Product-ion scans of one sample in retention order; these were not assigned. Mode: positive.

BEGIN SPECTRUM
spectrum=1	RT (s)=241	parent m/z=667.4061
m/z|Rel. Int.
133.087|999
177.111|975
89.059|828
221.140|736
199.127|664
243.151|517
124.081|349
144.076|308
102.067|270
155.099|257
190.121|233
525.274|185
265.161|181
327.202|181
146.102|175
210.113|175
87.042|171
664.457|171
END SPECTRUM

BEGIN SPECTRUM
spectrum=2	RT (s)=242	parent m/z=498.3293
m/z|Rel. Int.
199.133|999
89.058|216
177.114|215
133.088|153
200.134|142
124.085|101
375.234|99
229.148|95
463.295|93
498.335|80
80.054|78
157.090|69
331.211|65
87.044|62
115.074|58
102.064|55
419.291|55
198.858|50
END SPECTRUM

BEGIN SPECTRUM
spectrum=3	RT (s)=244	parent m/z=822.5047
m/z|Rel. Int.
215.128|999
822.511|793
259.155|200
303.180|160
216.133|132
133.087|125
730.316|86
805.521|73
723.451|60
125.094|53
631.255|53
791.459|53
89.059|49
103.037|49
699.411|49
154.933|47
724.445|45
805.478|44
END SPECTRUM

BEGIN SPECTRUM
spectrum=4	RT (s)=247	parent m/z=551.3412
m/z|Rel. Int.
199.132|999
548.319|298
89.060|152
200.133|109
113.059|101
177.114|91
115.075|89
146.097|86
133.084|84
527.219|78
117.090|73
243.158|72
549.297|67
167.103|64
229.141|53
87.047|52
542.837|51
224.091|49
END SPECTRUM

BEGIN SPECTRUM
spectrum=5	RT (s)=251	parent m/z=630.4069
m/z|Rel. Int.
199.132|999
630.410|765
133.085|434
177.113|325
89.057|272
200.141|232
221.136|229
595.359|216
87.043|143
124.082|129
287.141|125
288.154|118
336.138|118
107.085|116
283.034|116
302.192|114
236.129|111
166.101|109
END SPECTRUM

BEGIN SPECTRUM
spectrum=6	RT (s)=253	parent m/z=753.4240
m/z|Rel. Int.
753.425|999
229.145|48
751.406|40
444.486|36
497.295|36
603.574|33
147.081|32
243.155|32
283.177|32
737.400|32
750.492|32
662.402|31
597.508|31
133.089|30
143.069|30
751.371|30
276.061|29
373.874|29
END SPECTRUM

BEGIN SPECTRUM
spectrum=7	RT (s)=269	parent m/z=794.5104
m/z|Rel. Int.
143.105|999
794.519|762
133.087|297
207.057|242
699.328|228
790.936|214
121.068|209
791.266|209
584.261|205
644.359|205
424.207|195
552.056|195
565.758|181
792.966|177
120.075|172
792.446|167
117.054|163
383.220|158
END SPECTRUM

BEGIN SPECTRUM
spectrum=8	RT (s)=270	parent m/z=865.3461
m/z|Rel. Int.
865.356|999
283.061|129
131.089|124
835.458|120
861.419|108
862.413|105
133.084|100
689.265|100
118.086|96
530.305|93
607.299|91
693.229|91
467.203|88
826.004|88
764.249|86
479.253|84
101.061|79
221.184|76
END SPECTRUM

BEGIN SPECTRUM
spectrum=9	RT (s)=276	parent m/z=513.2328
m/z|Rel. Int.
513.229|999
81.072|206
358.050|154
138.104|138
169.119|128
171.136|121
382.194|118
154.024|115
133.087|108
144.074|108
375.192|108
121.068|105
109.103|102
288.125|102
355.233|102
511.260|102
453.213|92
221.139|88
END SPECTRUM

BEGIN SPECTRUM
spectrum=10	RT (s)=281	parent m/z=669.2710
m/z|Rel. Int.
669.269|999
609.244|280
133.084|200
322.194|177
177.108|168
413.258|161
169.100|155
600.691|151
667.342|139
620.290|135
481.195|132
549.209|132
549.230|129
665.994|129
430.181|122
411.233|119
551.235|119
129.068|116
END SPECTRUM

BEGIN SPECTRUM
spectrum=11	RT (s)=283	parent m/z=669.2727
m/z|Rel. Int.
669.270|999
169.121|192
549.232|182
169.102|180
609.253|177
610.262|147
287.174|132
369.169|130
667.402|107
657.099|105
662.812|102
353.214|97
309.156|95
657.378|95
347.198|92
613.331|90
640.999|90
481.264|85
END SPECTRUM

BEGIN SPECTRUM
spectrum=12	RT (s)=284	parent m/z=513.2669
m/z|Rel. Int.
513.266|999
133.084|77
295.187|46
195.133|44
89.062|42
177.163|42
476.687|38
452.807|37
487.294|37
510.247|37
145.107|36
275.209|33
503.295|32
199.124|31
159.083|30
181.041|30
274.150|30
167.008|29
END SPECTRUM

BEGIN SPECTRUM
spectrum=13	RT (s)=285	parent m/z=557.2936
m/z|Rel. Int.
557.292|999
555.250|90
541.390|50
133.082|39
177.120|35
555.364|29
89.057|27
554.967|27
168.106|26
102.066|26
176.130|24
296.225|24
349.253|23
503.111|23
509.798|23
494.258|22
206.147|22
350.257|22
END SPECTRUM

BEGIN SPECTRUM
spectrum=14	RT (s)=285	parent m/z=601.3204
m/z|Rel. Int.
601.321|999
599.274|111
177.111|75
243.139|46
303.154|46
287.175|43
562.209|43
190.123|38
133.088|35
117.056|33
254.144|32
259.216|32
274.148|31
583.357|31
352.722|30
525.316|29
539.258|29
598.306|29
END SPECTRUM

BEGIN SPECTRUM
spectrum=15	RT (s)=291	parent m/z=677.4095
m/z|Rel. Int.
677.411|999
675.381|120
342.297|115
257.158|104
459.271|101
584.309|98
85.064|93
148.120|93
523.831|93
161.095|85
188.101|82
501.297|82
147.063|79
278.104|79
403.236|79
655.312|79
165.072|76
544.014|76
END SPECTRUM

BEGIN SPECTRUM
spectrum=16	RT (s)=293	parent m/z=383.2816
m/z|Rel. Int.
171.138|999
172.141|127
365.254|97
205.160|43
366.247|30
127.117|22
147.116|21
343.126|20
END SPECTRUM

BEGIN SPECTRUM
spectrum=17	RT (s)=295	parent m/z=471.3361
m/z|Rel. Int.
171.138|999
453.305|145
172.142|97
89.059|39
133.086|37
454.307|35
471.337|32
END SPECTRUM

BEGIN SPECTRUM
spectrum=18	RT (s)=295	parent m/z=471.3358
m/z|Rel. Int.
171.138|999
453.305|160
172.141|92
454.308|44
89.060|43
471.335|39
133.085|32
END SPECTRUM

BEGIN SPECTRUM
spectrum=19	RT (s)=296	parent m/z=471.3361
m/z|Rel. Int.
171.138|999
453.306|161
172.142|102
454.312|63
133.086|33
455.313|22
89.060|21
END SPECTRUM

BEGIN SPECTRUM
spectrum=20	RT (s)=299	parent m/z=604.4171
m/z|Rel. Int.
171.138|999
602.411|650
585.385|207
172.141|128
133.085|68
586.389|59
89.060|48
604.414|35
177.113|28
463.251|21
END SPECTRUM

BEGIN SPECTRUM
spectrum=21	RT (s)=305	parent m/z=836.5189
m/z|Rel. Int.
171.138|999
836.520|554
755.397|100
199.136|82
303.212|80
93.073|78
133.085|78
343.129|77
699.308|75
593.843|71
654.365|71
144.042|69
719.955|69
820.493|69
129.091|67
309.277|67
516.338|66
111.115|64
END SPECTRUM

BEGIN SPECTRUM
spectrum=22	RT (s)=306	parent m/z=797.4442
m/z|Rel. Int.
797.450|999
199.131|151
719.484|137
215.128|136
171.136|129
225.002|114
89.059|103
794.530|90
173.135|79
131.075|77
739.452|76
174.136|69
313.179|68
437.234|68
621.419|66
80.056|65
119.085|65
155.101|65
END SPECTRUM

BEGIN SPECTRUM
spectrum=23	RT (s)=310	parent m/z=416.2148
m/z|Rel. Int.
119.085|999
135.080|143
120.088|114
416.210|34
281.137|27
133.065|26
103.051|22
END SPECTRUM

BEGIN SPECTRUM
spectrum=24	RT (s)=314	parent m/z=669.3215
m/z|Rel. Int.
357.147|999
358.154|123
489.337|94
571.348|71
430.231|67
549.259|66
133.085|65
589.359|64
323.259|61
131.069|57
573.346|52
666.912|52
331.200|50
189.112|49
432.223|49
609.319|49
207.132|47
369.206|44
END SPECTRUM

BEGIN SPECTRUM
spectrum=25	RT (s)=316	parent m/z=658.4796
m/z|Rel. Int.
175.133|999
117.090|989
233.174|442
291.218|242
349.262|239
658.487|178
99.078|123
656.328|120
162.105|111
656.270|106
115.074|104
173.116|99
655.320|99
357.151|97
251.188|94
183.114|80
420.266|80
158.131|79
END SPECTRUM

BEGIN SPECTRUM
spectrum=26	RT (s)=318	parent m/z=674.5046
m/z|Rel. Int.
674.497|999
117.089|383
175.134|322
359.140|209
358.159|202
557.297|166
360.155|159
315.195|142
672.460|138
671.394|135
175.087|131
312.197|128
357.145|128
414.268|128
80.882|124
233.167|120
335.170|120
417.249|120
END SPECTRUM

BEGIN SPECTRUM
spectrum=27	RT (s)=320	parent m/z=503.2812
m/z|Rel. Int.
503.282|999
325.195|106
247.823|102
367.214|102
501.303|102
457.285|98
311.899|85
307.185|82
133.100|67
97.102|63
500.848|63
118.086|57
323.183|57
327.208|57
221.140|56
131.088|50
200.021|50
247.168|50
END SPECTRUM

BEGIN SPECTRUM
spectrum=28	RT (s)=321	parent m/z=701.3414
m/z|Rel. Int.
357.280|999
339.271|290
375.289|162
699.315|149
358.284|141
341.217|134
357.146|128
133.086|126
641.308|117
171.142|115
371.169|113
161.137|111
281.199|111
157.099|107
119.085|104
287.203|102
200.146|100
233.073|94
END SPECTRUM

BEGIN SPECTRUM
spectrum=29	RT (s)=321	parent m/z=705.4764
m/z|Rel. Int.
357.279|999
358.282|289
375.291|103
339.267|68
359.285|39
161.133|30
376.294|27
195.138|27
215.181|23
END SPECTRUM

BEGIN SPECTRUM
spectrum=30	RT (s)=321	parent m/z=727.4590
m/z|Rel. Int.
415.283|999
416.283|355
433.292|240
434.289|121
357.276|72
725.336|69
665.323|54
358.281|46
417.294|42
724.413|39
724.340|37
411.338|35
359.284|34
323.265|33
605.288|28
722.313|23
697.379|20
END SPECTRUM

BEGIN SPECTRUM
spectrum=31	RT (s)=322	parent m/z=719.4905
m/z|Rel. Int.
357.279|999
358.280|227
375.290|129
339.267|75
410.326|51
247.172|44
195.137|41
215.179|38
357.234|36
373.275|35
135.116|35
149.133|33
359.288|30
321.256|29
201.163|27
221.154|26
181.124|25
203.180|24
END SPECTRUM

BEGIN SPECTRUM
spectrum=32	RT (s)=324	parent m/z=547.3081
m/z|Rel. Int.
547.309|999
545.328|128
147.118|95
89.058|86
214.160|72
291.199|56
545.706|56
407.186|53
159.114|51
163.145|51
117.073|50
227.183|50
362.718|50
79.054|48
193.030|48
377.210|47
88.905|44
350.207|44
END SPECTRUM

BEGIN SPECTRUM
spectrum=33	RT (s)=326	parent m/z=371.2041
m/z|Rel. Int.
371.203|999
189.167|50
347.203|38
213.146|34
325.249|34
365.189|30
147.058|28
245.116|28
329.216|28
185.029|26
283.207|24
171.007|23
251.134|23
113.131|21
351.133|21
217.151|20
268.919|19
199.041|18
END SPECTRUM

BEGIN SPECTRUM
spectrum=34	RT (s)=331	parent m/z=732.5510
m/z|Rel. Int.
732.554|999
117.092|388
297.185|250
615.307|223
371.160|219
119.087|192
173.136|192
166.085|187
175.121|178
375.195|165
551.317|165
131.074|161
146.113|161
197.130|161
365.145|161
437.201|161
420.173|156
251.177|152
END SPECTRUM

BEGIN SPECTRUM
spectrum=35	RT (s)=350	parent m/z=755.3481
m/z|Rel. Int.
753.499|999
755.351|773
753.371|642
171.137|179
693.341|155
215.128|132
695.324|121
253.197|114
696.332|86
635.304|78
633.321|77
753.299|68
575.282|55
453.261|49
513.275|49
694.336|46
89.059|45
393.227|44
END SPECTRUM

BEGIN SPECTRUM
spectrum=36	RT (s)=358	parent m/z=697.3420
m/z|Rel. Int.
695.361|999
697.347|827
575.322|334
635.347|216
637.299|144
638.326|120
221.136|101
636.343|101
101.060|90
577.286|83
335.206|82
385.191|79
121.100|78
185.139|74
89.062|71
694.416|69
395.255|65
455.274|64
END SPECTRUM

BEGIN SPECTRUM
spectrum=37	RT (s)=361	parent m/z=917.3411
m/z|Rel. Int.
577.134|999
578.135|446
149.023|266
193.051|146
579.138|144
385.094|107
131.084|73
914.456|72
209.137|53
437.282|53
557.313|51
799.444|44
157.102|43
913.520|43
226.225|38
797.302|37
858.454|37
341.069|37
END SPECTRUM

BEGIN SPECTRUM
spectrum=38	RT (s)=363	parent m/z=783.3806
m/z|Rel. Int.
783.376|999
781.396|807
723.353|277
721.366|220
661.355|141
722.375|137
89.060|121
133.084|115
780.507|113
601.334|108
541.312|100
603.320|99
663.341|92
177.114|90
171.137|84
483.266|82
662.360|78
724.347|77
END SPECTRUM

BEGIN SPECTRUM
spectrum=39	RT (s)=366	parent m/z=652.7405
m/z|Rel. Int.
133.085|999
89.060|826
177.113|689
652.737|620
650.752|400
651.086|365
291.229|257
87.042|254
188.105|233
166.091|229
645.410|222
247.205|198
121.067|195
146.094|190
647.064|187
102.068|180
451.225|176
495.255|175
END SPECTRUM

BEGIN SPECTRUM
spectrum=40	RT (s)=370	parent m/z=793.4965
m/z|Rel. Int.
227.201|999
790.552|411
790.997|322
791.501|288
791.553|261
133.086|210
89.060|180
228.204|140
177.112|136
247.205|71
221.138|71
291.233|60
773.526|55
595.330|52
121.064|52
265.161|41
451.229|34
335.257|33
END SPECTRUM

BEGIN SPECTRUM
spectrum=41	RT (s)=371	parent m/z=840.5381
m/z|Rel. Int.
840.538|999
838.006|54
837.504|45
227.201|27
639.355|26
838.503|23
836.581|21
228.204|21
133.085|14
END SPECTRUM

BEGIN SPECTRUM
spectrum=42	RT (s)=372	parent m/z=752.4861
m/z|Rel. Int.
752.486|999
749.451|57
749.952|43
133.086|33
551.305|26
750.455|24
177.112|23
89.060|22
227.202|16
221.139|16
END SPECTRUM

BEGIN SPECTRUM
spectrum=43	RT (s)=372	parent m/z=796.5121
m/z|Rel. Int.
796.512|999
595.330|28
793.477|25
793.982|22
227.201|21
792.555|21
228.205|20
133.086|16
END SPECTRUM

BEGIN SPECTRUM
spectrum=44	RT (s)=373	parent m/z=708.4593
m/z|Rel. Int.
708.459|999
507.277|28
133.086|21
89.060|17
705.424|16
177.112|16
705.929|14
227.200|14
END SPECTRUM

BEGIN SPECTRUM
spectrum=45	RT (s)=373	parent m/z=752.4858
m/z|Rel. Int.
752.486|999
551.305|29
227.201|16
133.086|15
228.204|14
END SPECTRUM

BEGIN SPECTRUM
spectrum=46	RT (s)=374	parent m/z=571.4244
m/z|Rel. Int.
227.201|999
228.204|163
553.396|133
571.425|79
133.086|59
89.060|50
554.399|46
177.112|27
END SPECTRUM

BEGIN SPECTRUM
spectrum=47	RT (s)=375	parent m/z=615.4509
m/z|Rel. Int.
227.201|999
615.451|185
597.421|176
228.204|170
598.424|59
133.086|58
89.060|47
177.112|36
END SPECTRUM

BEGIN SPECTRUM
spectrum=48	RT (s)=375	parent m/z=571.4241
m/z|Rel. Int.
227.201|999
228.204|180
553.395|159
571.425|103
554.398|49
133.086|47
89.060|43
177.112|24
END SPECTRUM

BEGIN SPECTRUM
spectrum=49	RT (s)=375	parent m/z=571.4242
m/z|Rel. Int.
227.201|999
228.204|174
553.395|164
571.423|102
554.397|51
133.086|45
89.060|38
177.112|29
229.206|21
END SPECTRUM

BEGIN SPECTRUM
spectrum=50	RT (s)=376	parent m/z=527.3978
m/z|Rel. Int.
227.201|999
228.204|178
509.368|165
510.373|51
527.398|48
133.086|38
89.060|35
177.113|23
END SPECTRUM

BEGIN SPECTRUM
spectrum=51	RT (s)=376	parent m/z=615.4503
m/z|Rel. Int.
227.201|999
228.204|190
615.451|147
597.421|142
133.085|55
89.059|50
598.423|42
177.112|28
553.395|20
END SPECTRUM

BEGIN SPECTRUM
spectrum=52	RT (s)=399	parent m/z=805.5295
m/z|Rel. Int.
805.528|999
309.261|57
749.412|55
801.570|53
803.506|52
133.085|46
691.362|39
802.509|38
89.058|35
751.388|34
729.412|31
569.348|28
509.325|28
629.359|25
155.101|24
802.582|24
631.345|23
199.144|22
END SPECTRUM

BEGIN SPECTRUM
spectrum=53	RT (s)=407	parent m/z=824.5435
m/z|Rel. Int.
824.543|999
595.331|24
255.231|21
256.235|21
820.590|18
END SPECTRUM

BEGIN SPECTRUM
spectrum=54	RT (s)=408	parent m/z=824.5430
m/z|Rel. Int.
824.543|999
255.232|26
256.236|26
595.332|21
820.590|14
END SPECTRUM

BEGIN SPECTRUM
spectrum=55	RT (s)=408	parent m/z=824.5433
m/z|Rel. Int.
824.544|999
255.232|29
820.589|23
256.236|19
595.328|17
END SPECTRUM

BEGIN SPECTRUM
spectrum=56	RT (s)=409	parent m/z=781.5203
m/z|Rel. Int.
779.514|999
781.522|116
END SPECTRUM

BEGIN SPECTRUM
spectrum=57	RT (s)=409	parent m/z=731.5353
m/z|Rel. Int.
255.232|999
731.536|358
256.235|187
713.505|113
133.086|58
89.060|47
714.509|44
177.112|27
507.278|26
END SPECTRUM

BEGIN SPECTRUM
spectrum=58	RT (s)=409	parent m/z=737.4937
m/z|Rel. Int.
735.487|999
737.494|116
END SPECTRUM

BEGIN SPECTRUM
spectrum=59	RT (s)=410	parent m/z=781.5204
m/z|Rel. Int.
779.514|999
781.520|109
END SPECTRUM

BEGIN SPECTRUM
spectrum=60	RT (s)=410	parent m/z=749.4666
m/z|Rel. Int.
749.467|999
691.461|85
692.460|33
255.231|31
256.235|18
746.528|14
747.466|13
693.465|12
521.257|12
177.115|11
693.390|10
745.525|9
633.357|8
89.058|7
573.356|7
371.292|7
746.490|7
747.959|6
END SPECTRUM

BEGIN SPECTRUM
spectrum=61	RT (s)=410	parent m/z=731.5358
m/z|Rel. Int.
255.232|999
731.535|353
256.236|182
713.507|112
133.086|65
89.060|58
714.508|41
177.112|31
507.281|21
257.239|20
END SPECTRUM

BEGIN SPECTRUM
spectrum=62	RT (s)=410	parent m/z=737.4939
m/z|Rel. Int.
735.488|999
737.493|108
END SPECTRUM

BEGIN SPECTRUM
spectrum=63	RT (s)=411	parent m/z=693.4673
m/z|Rel. Int.
691.462|999
693.467|100
END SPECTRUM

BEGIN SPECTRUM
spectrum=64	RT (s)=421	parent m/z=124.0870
m/z|Rel. Int.
124.087|999
83.059|177
END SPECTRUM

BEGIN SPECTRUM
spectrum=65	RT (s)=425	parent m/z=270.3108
m/z|Rel. Int.
186.104|999
116.105|693
109.076|666
147.090|666
223.185|666
85.100|638
206.181|444
END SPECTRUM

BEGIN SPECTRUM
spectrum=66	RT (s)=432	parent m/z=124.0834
m/z|Rel. Int.
83.060|999
END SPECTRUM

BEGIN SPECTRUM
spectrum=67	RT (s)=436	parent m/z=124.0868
m/z|Rel. Int.
124.086|999
83.059|31
END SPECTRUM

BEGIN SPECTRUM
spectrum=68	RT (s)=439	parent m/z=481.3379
m/z|Rel. Int.
283.263|999
89.060|271
133.086|225
284.267|184
177.113|160
221.139|30
131.071|29
102.069|24
239.238|24
155.096|22
353.224|22
199.167|22
199.129|21
END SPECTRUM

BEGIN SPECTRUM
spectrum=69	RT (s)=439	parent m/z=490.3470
m/z|Rel. Int.
283.264|999
284.265|174
133.085|119
488.300|102
89.060|74
239.237|55
188.103|50
488.798|31
177.110|28
95.086|27
166.089|26
255.232|26
END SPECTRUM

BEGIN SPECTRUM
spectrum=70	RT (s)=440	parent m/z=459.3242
m/z|Rel. Int.
283.264|999
133.085|261
284.267|246
89.060|191
177.113|132
239.238|48
109.101|45
199.129|44
221.138|42
131.067|38
117.090|38
155.102|37
85.066|25
87.043|24
285.266|24
457.356|24
353.218|22
90.062|22
END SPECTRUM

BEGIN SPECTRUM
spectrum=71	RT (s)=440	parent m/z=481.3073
m/z|Rel. Int.
481.307|999
283.264|474
284.267|106
133.085|92
89.059|88
177.112|42
221.140|28
239.236|23
87.043|19
309.193|16
175.100|14
155.099|11
240.240|10
END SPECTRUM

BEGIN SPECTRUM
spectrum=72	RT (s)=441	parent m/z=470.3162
m/z|Rel. Int.
283.264|999
284.267|195
89.058|82
470.316|72
239.238|50
285.274|41
109.101|39
177.110|36
351.205|32
144.076|32
95.086|31
133.087|30
166.091|26
467.537|24
90.061|23
210.123|20
END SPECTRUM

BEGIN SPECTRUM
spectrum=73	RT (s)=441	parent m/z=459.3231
m/z|Rel. Int.
283.263|999
133.086|185
89.060|173
177.113|161
284.269|145
221.140|36
131.070|33
285.266|27
199.128|25
239.223|23
95.085|21
310.313|20
END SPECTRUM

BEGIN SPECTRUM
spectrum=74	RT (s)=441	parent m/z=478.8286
m/z|Rel. Int.
283.263|999
284.268|242
133.085|221
89.059|67
239.237|57
351.205|50
177.112|48
470.318|45
171.136|41
285.268|35
146.095|33
227.199|33
437.234|32
470.823|30
109.103|28
166.091|26
117.090|21
285.232|20
END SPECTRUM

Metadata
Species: Homo sapiens
Acquired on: maXis impact HD
Extract: 90% ethanol-water
Method: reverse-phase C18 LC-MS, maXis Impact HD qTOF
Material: stool (fecal swab)
Project: American Gut Phase 1 - Metabolomics
Accession: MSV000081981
